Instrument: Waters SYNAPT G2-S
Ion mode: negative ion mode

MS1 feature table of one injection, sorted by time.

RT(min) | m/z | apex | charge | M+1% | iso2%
14.25 | 912.4442 | 1.6e2 | - | - | -
14.25 | 889.5557 | 1.4e2 | - | - | -
14.25 | 681.5380 | 1.2e2 | - | - | -
14.25 | 1117.7732 | 1.2e2 | - | - | -
14.25 | 439.3832 | 1.2e2 | - | - | -
14.27 | 867.5184 | 2.6e2 | - | - | -
14.27 | 830.4851 | 2.2e2 | 1 | 76 | -
14.27 | 766.5357 | 1.9e2 | - | - | -
14.27 | 780.5695 | 1.8e2 | - | - | -
14.27 | 315.1817 | 1.6e2 | - | - | -
14.27 | 884.5408 | 1.4e2 | - | - | -
14.27 | 873.7030 | 1.3e2 | - | - | -
14.27 | 283.1366 | 1.0e2 | - | - | -
14.29 | 362.1693 | 2.4e2 | - | - | -
14.29 | 801.5652 | 2.3e2 | - | - | -
14.29 | 819.5139 | 2.0e2 | - | - | -
14.29 | 353.2166 | 1.9e2 | - | - | -
14.29 | 832.6604 | 1.8e2 | - | - | -
14.29 | 861.6139 | 1.7e2 | - | - | -
14.29 | 421.1841 | 1.7e2 | - | - | -
14.29 | 355.1932 | 1.6e2 | - | - | -
14.29 | 763.5284 | 1.5e2 | - | - | -
14.29 | 453.3967 | 1.1e2 | - | - | -
14.29 | 391.1772 | 9.9e1 | - | - | -
14.29 | 718.5764 | 9.4e1 | - | - | -
14.29 | 820.5905 | 9.2e1 | - | - | -
14.30 | 845.5430 | 2.6e2 | - | - | -
14.30 | 407.1858 | 2.2e2 | - | - | -
14.30 | 395.2446 | 2.1e2 | - | - | -
14.30 | 857.4951 | 1.9e2 | - | - | -
14.30 | 440.2772 | 1.2e2 | - | - | -
14.30 | 308.9161 | 8.9e1 | - | - | -
14.32 | 363.2233 | 2.1e2 | - | - | -
14.32 | 723.5796 | 2.0e2 | - | - | -
14.32 | 620.8471 | 1.9e2 | - | - | -
14.32 | 494.8219 | 1.7e2 | - | - | -
14.32 | 313.2382 | 1.6e2 | - | - | -
14.32 | 831.6539 | 1.4e2 | - | - | -
14.32 | 722.5062 | 1.4e2 | - | - | -
14.32 | 377.1605 | 1.3e2 | - | - | -
14.32 | 966.4630 | 1.1e2 | - | - | -
14.32 | 557.3345 | 1.0e2 | - | - | -
14.34 | 872.4554 | 2.5e2 | - | - | -
14.34 | 986.7154 | 2.2e2 | - | - | -
14.34 | 196.9840 | 2.2e2 | - | - | -
14.34 | 807.6252 | 2.0e2 | - | - | -
14.34 | 992.4554 | 1.8e2 | - | - | -
14.34 | 290.0599 | 1.7e2 | - | - | -
14.34 | 529.3048 | 1.6e2 | - | - | -
14.34 | 881.6025 | 1.4e2 | - | - | -
14.34 | 579.0593 | 8.6e1 | - | - | -
14.35 | 280.9732 | 2.6e2 | - | - | -
14.35 | 277.0661 | 1.5e2 | - | - | -
14.35 | 1112.4650 | 1.5e2 | - | - | -
14.35 | 212.9850 | 1.4e2 | - | - | -
14.35 | 933.4842 | 1.4e2 | - | - | -
14.35 | 328.1849 | 1.3e2 | - | - | -
14.35 | 154.0138 | 1.0e2 | - | - | -
14.37 | 367.2468 | 2.7e2 | - | - | -
14.37 | 351.2492 | 1.7e2 | - | - | -
14.37 | 775.5519 | 1.7e2 | - | - | -
14.37 | 668.5144 | 1.6e2 | - | - | -
14.37 | 1032.7235 | 1.6e2 | - | - | -
14.37 | 583.3811 | 1.5e2 | - | - | -
14.37 | 749.5169 | 1.5e2 | - | - | -
14.37 | 390.8786 | 9.7e1 | - | - | -
14.37 | 222.8711 | 8.8e1 | - | - | -
14.39 | 735.4983 | 2.2e2 | - | - | -
14.39 | 529.1451 | 2.1e2 | - | - | -
14.39 | 250.1459 | 1.8e2 | - | - | -
14.39 | 322.8981 | 1.7e2 | - | - | -
14.39 | 461.1589 | 1.4e2 | - | - | -
14.39 | 353.1615 | 1.4e2 | - | - | -
14.41 | 442.8940 | 2.3e2 | - | - | -
14.41 | 129.9758 | 1.5e2 | - | - | -
14.41 | 484.8707 | 1.5e2 | - | - | -
14.41 | 714.8460 | 1.4e2 | - | - | -
14.41 | 458.8656 | 1.3e2 | - | - | -
14.41 | 630.7957 | 1.3e2 | - | - | -
14.41 | 1034.7221 | 1.0e2 | - | - | -
14.41 | 744.5502 | 9.2e1 | - | - | -
14.42 | 410.8582 | 2.3e2 | - | - | -
14.42 | 428.9585 | 1.8e2 | - | - | -
14.42 | 104.9533 | 1.7e2 | - | - | -
14.42 | 710.6633 | 1.7e2 | - | - | -
14.42 | 481.4288 | 1.6e2 | - | - | -
14.42 | 290.8585 | 1.5e2 | - | - | -
14.42 | 731.1421 | 1.5e2 | - | - | -
14.42 | 222.9606 | 1.5e2 | - | - | -
14.42 | 562.8100 | 1.4e2 | - | - | -
14.42 | 842.5407 | 1.3e2 | - | - | -
14.42 | 196.0240 | 1.3e2 | - | - | -
14.42 | 425.3630 | 1.2e2 | - | - | -
14.42 | 369.3007 | 1.2e2 | - | - | -
14.42 | 385.1637 | 1.1e2 | - | - | -
14.42 | 866.7028 | 8.8e1 | - | - | -
14.42 | 585.1425 | 8.3e1 | - | - | -
14.44 | 374.9064 | 2.3e2 | - | - | -
14.44 | 569.3670 | 1.9e2 | - | - | -
14.44 | 698.7824 | 1.4e2 | - | - | -
14.44 | 543.1584 | 1.4e2 | - | - | -
14.44 | 567.3515 | 1.2e2 | - | - | -
14.44 | 353.1378 | 1.0e2 | - | - | -
14.44 | 806.5841 | 1.0e2 | - | - | -
14.46 | 264.9344 | 2.7e2 | - | - | -
14.46 | 526.8561 | 2.3e2 | - | - | -
14.46 | 426.9236 | 2.2e2 | - | - | -
14.46 | 510.8808 | 1.9e2 | - | - | -
14.46 | 656.8868 | 1.5e2 | - | - | -
14.46 | 610.8143 | 1.2e2 | - | - | -
14.46 | 496.9447 | 1.1e2 | - | - | -
14.47 | 843.5374 | 2.6e2 | - | - | -
14.47 | 258.9920 | 2.4e2 | - | - | -
14.47 | 138.9108 | 1.7e2 | - | - | -
14.47 | 599.3790 | 1.3e2 | - | - | -
14.47 | 478.8454 | 1.3e2 | - | - | -
14.49 | 389.1969 | 1.8e2 | - | - | -
14.49 | 358.8465 | 1.5e2 | - | - | -
14.51 | 201.0380 | 2.3e2 | - | - | -
14.51 | 242.1757 | 2.0e2 | - | - | -
14.51 | 208.0134 | 1.8e2 | - | - | -
14.51 | 190.9269 | 1.5e2 | - | - | -
14.51 | 485.2125 | 1.4e2 | - | - | -
14.51 | 764.5298 | 1.2e2 | - | - | -
14.54 | 230.9969 | 2.0e2 | - | - | -
14.54 | 391.2514 | 1.7e2 | - | - | -
14.54 | 778.4935 | 1.6e2 | - | - | -
14.55 | 435.2027 | 2.4e2 | - | - | -
14.55 | 150.9150 | 2.0e2 | - | - | -
14.55 | 297.1516 | 1.7e2 | - | - | -
14.57 | 395.2488 | 2.4e2 | - | - | -
14.57 | 377.0833 | 1.8e2 | - | - | -
14.59 | 573.3311 | 2.7e2 | - | - | -
14.59 | 104.9290 | 2.4e2 | - | - | -
14.59 | 143.8976 | 2.2e2 | - | - | -
14.59 | 340.8580 | 2.1e2 | - | - | -
14.59 | 307.1585 | 1.8e2 | - | - | -
14.61 | 390.8726 | 2.7e2 | - | - | -
14.61 | 394.8495 | 2.1e2 | - | - | -
14.61 | 280.8566 | 1.5e2 | - | - | -
14.62 | 176.8945 | 1.3e2 | - | - | -
14.64 | 324.8627 | 2.5e2 | - | - | -
14.66 | 224.9383 | 2.0e2 | - | - | -
14.66 | 355.0299 | 1.7e2 | - | - | -
14.67 | 230.9552 | 2.6e2 | - | - | -
14.67 | 158.9501 | 1.5e2 | - | - | -
14.71 | 312.1725 | 1.4e2 | - | - | -
14.71 | 284.8564 | 1.1e2 | - | - | -
14.71 | 199.0072 | 1.0e2 | - | - | -
14.73 | 180.9149 | 2.2e2 | - | - | -
14.73 | 155.9516 | 1.8e2 | - | - | -
14.73 | 201.8804 | 1.7e2 | - | - | -
14.74 | 215.0226 | 2.7e2 | - | - | -
14.74 | 321.2128 | 2.7e2 | - | - | -
14.74 | 196.9818 | 1.4e2 | - | - | -
14.74 | 240.9105 | 1.3e2 | - | - | -
14.78 | 360.1483 | 1.5e2 | - | - | -
14.78 | 310.8737 | 1.3e2 | - | - | -
14.78 | 201.9883 | 1.2e2 | - | - | -
14.79 | 343.9171 | 1.3e2 | - | - | -
14.81 | 208.9539 | 2.7e2 | - | - | -
14.81 | 195.9099 | 1.7e2 | - | - | -
14.81 | 183.9139 | 1.3e2 | - | - | -
14.83 | 185.0272 | 2.5e2 | - | - | -
14.83 | 190.8516 | 1.7e2 | - | - | -
14.83 | 100.9336 | 1.0e2 | - | - | -
14.83 | 436.9528 | 9.4e1 | - | - | -
14.85 | 278.9089 | 2.2e2 | - | - | -
14.85 | 256.9551 | 1.9e2 | - | - | -
14.85 | 204.0287 | 1.5e2 | - | - | -
14.85 | 258.8374 | 1.3e2 | - | - | -
14.87 | 119.9076 | 1.1e2 | - | - | -
14.89 | 122.9342 | 1.4e2 | - | - | -
14.93 | 290.9323 | 2.1e2 | - | - | -
